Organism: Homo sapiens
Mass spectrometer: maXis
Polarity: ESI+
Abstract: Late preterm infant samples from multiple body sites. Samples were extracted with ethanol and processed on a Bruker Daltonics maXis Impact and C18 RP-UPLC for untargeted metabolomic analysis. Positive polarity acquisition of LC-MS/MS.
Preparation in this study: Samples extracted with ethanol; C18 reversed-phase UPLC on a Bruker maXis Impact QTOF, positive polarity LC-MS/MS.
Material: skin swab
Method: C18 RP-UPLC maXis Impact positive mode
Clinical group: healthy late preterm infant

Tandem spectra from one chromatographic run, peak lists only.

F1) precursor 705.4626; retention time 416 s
Peak m/z,Relative
705.4526,100
365.1526,89
366.1563,18
133.0916,8
702.4424,7
702.9464,6
247.2169,6
177.1204,4
291.2446,4
89.0631,3
703.4523,3
144.0828,3
451.2500,3
166.0984,2
121.0703,2
367.1601,2
124.0861,2
102.0713,2
163.0827,2

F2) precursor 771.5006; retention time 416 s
Peak m/z,Relative
771.4949,100
133.0919,9
768.4858,6
247.2173,5
291.2455,5
768.9921,5
177.1205,5
769.5079,4
89.0627,4
166.0982,4
144.0832,3
407.2219,2
121.0706,2
124.0863,2
451.2493,2
188.1104,2
495.2763,2
210.1277,2
147.0867,1
149.1019,1
165.0995,1
292.2492,1

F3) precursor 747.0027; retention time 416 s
Peak m/z,Relative
133.0917,100
247.2169,77
291.2448,57
177.1204,49
166.0974,36
144.0829,34
89.0631,33
451.2515,24
188.1124,24
121.0701,22
407.2203,21
221.1506,18
165.0979,17
147.0880,16
495.2778,15
124.0865,15
155.1057,13
248.2204,12
292.2481,12
210.1284,12
102.0722,10
149.1028,9

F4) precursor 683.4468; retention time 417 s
Peak m/z,Relative
683.4415,100
133.0922,7
680.4332,6
680.9356,5
247.2181,5
177.1213,3
89.0631,3
291.2465,3
681.4367,3
451.2516,2
121.0700,2
366.1582,2
166.0987,2
144.0844,2
407.2250,2
365.1544,2
495.2813,1
165.0983,1
248.2219,1
147.0888,1
124.0857,1
188.1127,1

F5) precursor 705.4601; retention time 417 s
Peak m/z,Relative
705.4550,100
365.1545,12
133.0917,8
702.4451,6
702.9487,6
247.2178,5
177.1208,4
291.2467,4
89.0633,3
144.0842,2
703.4490,2
366.1578,2
166.0992,2
121.0703,2
451.2504,2
495.2807,2
407.2231,2
165.0998,1
188.1118,1
124.0857,1
221.1495,1
147.0874,1

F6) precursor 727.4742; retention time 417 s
Peak m/z,Relative
727.4694,100
133.0923,8
724.4617,6
724.9637,5
247.2181,4
177.1214,4
291.2465,4
144.0834,3
89.0633,3
725.4697,3
166.1000,3
407.2229,2
451.2547,2
124.0870,2
121.0698,2
165.0992,2
188.1119,2
147.0858,1
221.1498,1
725.9661,1
155.1074,1
495.2812,1

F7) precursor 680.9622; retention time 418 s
Peak m/z,Relative
365.1541,100
133.0922,78
247.2183,53
337.1210,41
291.2475,40
177.1219,40
89.0633,33
144.0839,29
166.0981,21
121.0707,19
451.2519,19
366.1576,18
407.2250,17
495.2808,17
188.1127,15
124.0856,15
147.0863,14
221.1482,14
165.0999,13
155.1059,10
102.0709,10
539.3124,9

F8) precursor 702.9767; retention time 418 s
Peak m/z,Relative
133.0918,100
247.2174,73
177.1206,53
291.2467,52
89.0636,44
365.1538,43
144.0837,36
166.0974,29
121.0703,28
407.2246,27
451.2532,26
165.0983,23
495.2785,20
221.1494,19
102.0719,19
124.0877,18
147.0877,17
188.1135,15
210.1274,14
337.2234,12
149.1039,12
146.1008,11

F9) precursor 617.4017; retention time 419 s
Peak m/z,Relative
617.3972,100
614.3882,8
614.8900,6
133.0923,5
247.2171,4
540.0285,3
177.1210,3
615.3917,3
89.0629,3
121.0702,2
291.2462,2
407.2223,2
451.2525,2
144.0833,2
478.0128,1
558.0432,1
166.0976,1
147.0864,1
495.2783,1
221.1499,1
102.0719,1
615.8920,1

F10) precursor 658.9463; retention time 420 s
Peak m/z,Relative
133.0917,100
247.2172,75
177.1205,58
89.0634,58
365.1525,51
451.2516,41
291.2437,38
121.0698,36
407.2228,36
166.0991,35
144.0841,35
495.2770,25
147.0877,24
221.1494,23
165.0977,21
248.2203,18
188.1128,18
210.1277,15
102.0716,15
149.1044,15
366.1558,14
124.0858,14

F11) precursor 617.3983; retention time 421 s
Peak m/z,Relative
617.3954,100
319.2388,20
614.3857,9
614.8876,6
133.0910,5
540.0283,5
320.2418,4
615.3911,4
247.2170,3
177.1210,3
291.2469,3
89.0631,2
478.0096,2
451.2486,2
121.0707,2
166.0974,2
558.0424,1
165.0997,1
615.0557,1
147.0872,1
495.2776,1
144.0835,1

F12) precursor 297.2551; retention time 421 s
Peak m/z,Relative
169.1295,100
95.0890,24
155.1502,22
109.1061,19
81.0719,16
135.1222,15
121.1061,13
170.1341,11
279.2455,8
123.1225,8
93.0739,7
79.0572,7
107.0895,7
127.1177,7
153.1340,6
67.0566,5
137.1390,5
105.0750,4
119.0906,4
251.2459,4
169.1701,4
83.0890,4

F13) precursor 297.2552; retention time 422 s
Peak m/z,Relative
169.1286,100
95.0883,37
183.1478,32
155.1505,27
81.0725,25
109.1049,17
135.1226,14
169.1660,11
170.1336,11
279.2449,9
149.1396,9
107.0897,9
153.1323,9
93.0730,8
137.1403,8
109.0673,8
123.1225,8
121.1052,7
131.0886,7
67.0567,7
105.0730,7
181.1669,7

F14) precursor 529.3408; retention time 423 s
Peak m/z,Relative
529.3401,100
526.3295,13
526.8322,9
121.0706,5
177.1194,4
233.0870,4
527.3300,3
133.0915,3
407.2249,3
247.2193,3
451.2473,3
89.0615,2
291.2439,2
495.2799,2
144.0822,2
165.0995,2
147.0883,2
124.0843,2
408.2227,1
527.8349,1
319.2343,1
431.9283,1

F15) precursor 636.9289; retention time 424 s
Peak m/z,Relative
337.1181,100
338.1226,40
133.0913,26
247.2161,18
633.4461,15
291.2437,14
177.1215,11
89.0634,11
144.0838,11
371.2258,10
121.0704,9
451.2485,9
339.1245,8
341.2216,8
166.0967,7
165.0983,7
634.4411,7
319.2368,7
407.2162,6
221.1483,6
147.0839,5
149.1009,5

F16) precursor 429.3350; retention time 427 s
Peak m/z,Relative
429.3340,100
324.3372,11
325.3422,3
369.1871,2
389.1909,1
159.1234,1
243.1833,1
251.0826,1
371.2134,1

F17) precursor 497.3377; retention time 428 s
Peak m/z,Relative
497.3371,100
494.8326,11
494.3252,10
495.3164,8
89.0631,6
133.0913,5
241.2257,4
144.0833,2
247.2148,2
85.1040,2
121.0673,2
251.0891,2
177.1131,2
131.0793,1
289.1698,1
149.1016,1
163.1537,1
207.0596,1
71.0878,1
495.8317,1
333.2083,1
407.2142,1

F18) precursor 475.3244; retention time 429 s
Peak m/z,Relative
473.3621,100
475.3229,48
472.3122,8
472.8152,5
133.0900,3
89.0622,2

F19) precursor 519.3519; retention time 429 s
Peak m/z,Relative
517.3901,100
519.3497,90
516.3411,10
516.8425,7
89.0622,4
133.0920,3
177.1192,3
144.0808,2

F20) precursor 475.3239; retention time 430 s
Peak m/z,Relative
473.3612,100
475.3220,79
472.3133,18
472.8136,12
133.0921,6
371.2254,3
353.2162,2

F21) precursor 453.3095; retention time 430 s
Peak m/z,Relative
453.3085,100
450.3002,38
450.8021,27
451.3034,11
133.0905,8
371.2265,5
251.0899,5
177.1207,4
428.2842,3
233.0800,3
207.0607,3
277.1038,2
89.0618,2
121.0701,2
353.2182,2
241.2248,2
95.0868,2

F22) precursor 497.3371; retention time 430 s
Peak m/z,Relative
497.3360,100
494.3273,15
494.8299,12
495.3304,7
133.0887,7
89.0622,3
144.0800,3
177.1189,2
241.2273,2
251.0902,2
277.1043,2
495.8273,1
472.3130,1
233.0833,1
375.2155,1
371.2255,1
477.3196,1
221.1382,1

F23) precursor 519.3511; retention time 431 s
Peak m/z,Relative
519.3514,100
517.3891,57
516.3431,10
133.0920,5
516.8435,4
177.1183,4
89.0633,2
85.1014,1
333.2033,1
144.0813,1

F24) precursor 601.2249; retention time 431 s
Peak m/z,Relative
601.2249,100
381.1095,19
233.0875,15
479.1837,11
382.1106,3
133.0900,2
480.1907,2
365.1495,2
599.3742,1
234.0903,1
261.1220,1
89.0616,1
409.1337,1
177.1216,1
381.0470,1
598.3759,1
149.0643,1
124.0840,1
366.1498,1
305.2646,1
481.1976,1
166.0980,1

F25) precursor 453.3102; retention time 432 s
Peak m/z,Relative
453.3086,100
450.3010,47
450.8003,28
451.3071,11
133.0915,8
89.0616,7
251.0924,6
428.2813,4
371.2319,4
177.1167,4
277.1076,4
233.0781,4
321.1442,3
196.0933,3
207.0637,3
451.8036,2
183.0849,2
102.0704,2
293.1642,2

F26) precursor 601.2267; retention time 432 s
Peak m/z,Relative
601.2261,100
381.1080,21
479.1856,14
233.0869,14
480.1862,4
382.1153,4
133.0890,3
599.3777,2
234.0902,2
261.1182,1
177.1186,1
365.1497,1
89.0613,1
163.0832,1
261.2301,1
481.1975,1
149.0647,1
121.0674,1
144.0799,1
421.1440,1
383.1156,1
407.2185,1

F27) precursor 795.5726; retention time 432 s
Peak m/z,Relative
795.5727,100
793.5590,2
133.0898,1

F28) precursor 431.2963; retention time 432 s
Peak m/z,Relative
429.3343,100
431.2957,44
428.2842,24
428.7890,20
251.0896,6
133.0909,4
429.7871,4
406.2717,4
277.1065,3
233.0796,3
406.7699,3
207.0615,3
89.0618,3
177.1200,2
174.0780,2
321.1328,2
371.1808,2

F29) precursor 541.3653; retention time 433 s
Peak m/z,Relative
541.3646,100
538.3545,9
538.8576,7
539.3605,4
133.0905,4
89.0625,3
177.1191,2
144.0824,2
241.2241,2
333.2031,2
371.2220,1
539.6667,1
375.2137,1
166.0988,1
124.0822,1
251.0888,1
407.2294,1
419.2483,1
277.0994,1
289.1732,1
526.3122,1

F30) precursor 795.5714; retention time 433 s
Peak m/z,Relative
795.5721,100
793.5589,1
133.0901,1

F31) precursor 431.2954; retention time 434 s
Peak m/z,Relative
429.3337,100
431.2956,38
428.2866,33
428.7895,24
133.0913,6
251.0897,6
406.2718,5
89.0630,4
277.1056,4
233.0793,3
207.0621,2
384.2603,2

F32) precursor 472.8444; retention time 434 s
Peak m/z,Relative
133.0901,100
89.0622,37
450.3051,27
177.1181,26
471.3010,20
251.0940,18
277.1091,15
427.3372,15
470.3135,15
318.2231,14
221.0519,14
381.3249,12
405.1772,12
154.0922,12
321.1325,12
264.2820,12

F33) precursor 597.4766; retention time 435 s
Peak m/z,Relative
595.4008,100
133.0906,96
89.0610,45
177.1177,39
233.0858,28
381.1082,20
479.1845,15
221.1445,8
428.2900,8
149.0640,8
133.0685,7
163.0814,7
595.8796,6
594.4150,6
451.2455,5
265.1660,5
553.4384,5
134.0944,5
144.0822,5
563.3785,5
183.2206,5
283.1819,5

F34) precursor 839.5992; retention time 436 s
Peak m/z,Relative
839.5992,100
837.5838,2
133.0909,1
177.1200,1
836.6459,1
835.6431,1

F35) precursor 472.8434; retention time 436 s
Peak m/z,Relative
133.0910,100
89.0603,91
177.1211,64
471.3395,52
470.2967,46
251.0895,44
450.2941,41
362.2457,41
340.2333,31
261.1219,28

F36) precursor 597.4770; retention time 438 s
Peak m/z,Relative
133.0906,100
89.0620,53
177.1192,36
595.4017,32
381.1081,16
479.1820,14
85.1035,11
233.0860,11
149.0661,10
221.1452,8
415.2705,8
113.1368,6
283.1900,6
117.0951,6
571.3652,6
315.2998,5
86.1074,5
371.2371,4
87.0471,4
127.1534,4
428.2815,4
271.2754,4

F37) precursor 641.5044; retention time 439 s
Peak m/z,Relative
133.0900,100
89.0625,47
177.1181,46
639.4232,18
117.0946,13
85.1023,9
131.0722,9
221.1441,8
127.1546,8
99.1203,6
340.2324,6
638.4296,6
183.2157,5
459.2983,5
141.1685,5
227.2463,5
265.1716,4
362.2409,4
90.0674,4
111.1189,4
592.3938,4
125.1356,4

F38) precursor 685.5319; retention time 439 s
Peak m/z,Relative
133.0902,100
177.1193,57
89.0622,39
683.4592,17
315.2979,9
85.1047,8
362.2405,8
134.0942,8
117.0945,7
682.4178,7
183.2175,7
99.1198,7
175.1011,7
685.5287,7
221.1478,7
682.9229,7
265.1717,6
125.1389,6
337.1177,6
636.4232,6
355.2933,6
271.2706,6

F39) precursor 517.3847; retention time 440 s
Peak m/z,Relative
517.3882,100
177.1173,2
133.0912,2
89.0631,2
144.0834,1
515.3620,1
514.3281,1
514.8344,1
296.2007,1
318.2130,1
515.3237,1
362.2467,1
289.1710,1

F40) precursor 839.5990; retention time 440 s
Peak m/z,Relative
839.5989,100
133.0905,1
837.5897,1
836.6526,1
835.6482,1

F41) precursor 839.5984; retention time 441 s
Peak m/z,Relative
839.5988,100
133.0901,1
837.5854,1

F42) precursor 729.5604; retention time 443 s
Peak m/z,Relative
133.0900,100
177.1181,62
89.0622,43
183.2156,18
134.0935,10
85.1037,10
99.1196,9
271.2757,8
87.0459,8
221.1469,8
265.1732,7
127.1521,7
175.1016,7
729.5545,7
161.1224,7
113.1358,6
117.0943,6
315.3013,6
131.0742,5
726.4969,5
184.2174,5
680.4549,5

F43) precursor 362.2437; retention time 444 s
Peak m/z,Relative
362.2440,100
251.0873,16
277.1064,14
340.2285,13
233.0786,13
207.0611,12
340.7325,8
183.0828,7
321.1296,6
163.0341,4
205.0978,4
161.0688,4
341.2310,4
303.1226,3
249.1216,3
271.1378,3
318.2161,3
145.0934,3
278.1178,3
252.0952,2
145.0121,2
345.2460,2

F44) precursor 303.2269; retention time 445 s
Peak m/z,Relative
89.0258,100
145.0899,22
71.0138,18
251.0900,6

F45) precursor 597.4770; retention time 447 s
Peak m/z,Relative
133.0898,100
89.0622,56
177.1183,41
384.2553,15
183.2188,14
85.1027,12
221.1451,10
99.1191,6
127.1520,6
134.0949,6
415.2725,6
239.1571,6
87.0466,5
371.2362,5
111.1206,5
113.1352,5
595.4091,4
362.2447,4
227.2408,4
271.2697,4
384.7611,4
594.4058,4

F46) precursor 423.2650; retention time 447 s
Peak m/z,Relative
180.9958,100
152.9998,42
162.9844,32
199.0071,16
134.9880,10
237.0599,5
181.9995,4

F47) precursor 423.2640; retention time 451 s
Peak m/z,Relative
180.9954,100
152.9996,53
162.9839,38
199.0074,17
134.9880,11
181.9986,5
237.0594,5
133.0895,3
89.0607,3
163.9879,2

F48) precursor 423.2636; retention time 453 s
Peak m/z,Relative
180.9953,100
152.9998,53
162.9844,35
199.0065,15
134.9885,10
237.0587,4
181.9995,4
89.0618,3
133.0897,3
154.0023,2

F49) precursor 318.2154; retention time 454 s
Peak m/z,Relative
318.2165,100
207.0588,37
149.0617,34
150.0656,31
251.0882,31
277.1038,27
183.0812,26
233.0780,22
161.0688,20
163.0303,19
105.0387,15
205.0991,15
181.0445,14
225.0711,12
296.2011,12
106.0399,11
148.0626,10
139.0534,8
252.0920,8
227.1118,7
145.0215,6
281.0976,6

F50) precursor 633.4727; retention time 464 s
Peak m/z,Relative
633.4724,100
630.2535,8
631.4406,5
631.2654,3
261.1187,3
337.1128,2
410.1411,1
262.1161,1
508.2194,1
409.1361,1
631.2021,1

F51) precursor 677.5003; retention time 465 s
Peak m/z,Relative
677.4995,100
365.1462,38
337.1128,18
366.1499,6
338.1142,3
675.4839,1
675.3734,1

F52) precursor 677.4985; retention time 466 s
Peak m/z,Relative
677.4993,100
365.1466,31
337.1161,15
366.1470,5
338.1188,2
675.4812,2
675.4239,1
631.4139,1
337.0417,1
355.2943,1

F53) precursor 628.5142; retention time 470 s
Peak m/z,Relative
133.0897,100
261.1197,68
409.1376,65
177.1160,56
415.2636,50
337.1202,47
628.5206,43
625.0596,40
507.2096,30
626.3431,30
338.1154,27
262.1214,26
89.0626,26

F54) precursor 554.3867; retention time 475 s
Peak m/z,Relative
554.3864,100
551.3666,5
552.3884,4
551.8698,3

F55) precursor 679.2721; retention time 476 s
Peak m/z,Relative
365.1461,100
677.4993,44
337.1143,43
366.1499,19
338.1188,12
367.1533,3

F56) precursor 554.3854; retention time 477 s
Peak m/z,Relative
554.3851,100
551.3805,10
551.6529,4

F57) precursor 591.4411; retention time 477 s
Peak m/z,Relative
411.3737,100
589.4457,50
412.3768,32
413.3812,5
429.3833,4
591.4458,4

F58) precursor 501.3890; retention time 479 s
Peak m/z,Relative
501.3895,100
499.3806,2
261.1176,1
433.2082,1
305.1598,1

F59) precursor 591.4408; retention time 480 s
Peak m/z,Relative
411.3732,100
589.4442,62
412.3762,36
591.4486,4
413.3772,4
429.3820,3
157.1112,2

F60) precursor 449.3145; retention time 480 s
Peak m/z,Relative
449.3151,100
447.3080,8
247.1759,6

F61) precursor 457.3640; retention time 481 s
Peak m/z,Relative
457.3616,100
455.3632,60
421.3575,23
439.3680,13
437.3521,10
422.3611,9
440.3755,5
438.3516,4
175.1502,4
403.3475,4
119.0884,4
137.1352,3
159.1224,2
193.1637,2
187.1543,2
189.1687,2
283.2158,2
95.0889,2
133.1081,2
215.1474,2
441.3830,2
149.1399,2

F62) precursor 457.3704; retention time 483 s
Peak m/z,Relative
455.3643,100
421.3593,80
422.3587,22
437.3479,14
403.3512,12
439.3651,11
215.1470,10
173.1362,9
440.3717,8
133.1015,8
149.0666,7
283.2140,7
135.1213,7
423.3680,7
438.3588,7
149.1385,6
123.1192,6
193.1643,6
284.2172,6
105.0335,6
341.2876,5
191.1815,5

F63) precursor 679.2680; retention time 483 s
Peak m/z,Relative
365.1458,100
337.1130,48
677.4975,45
366.1487,24
338.1176,9
367.1495,3
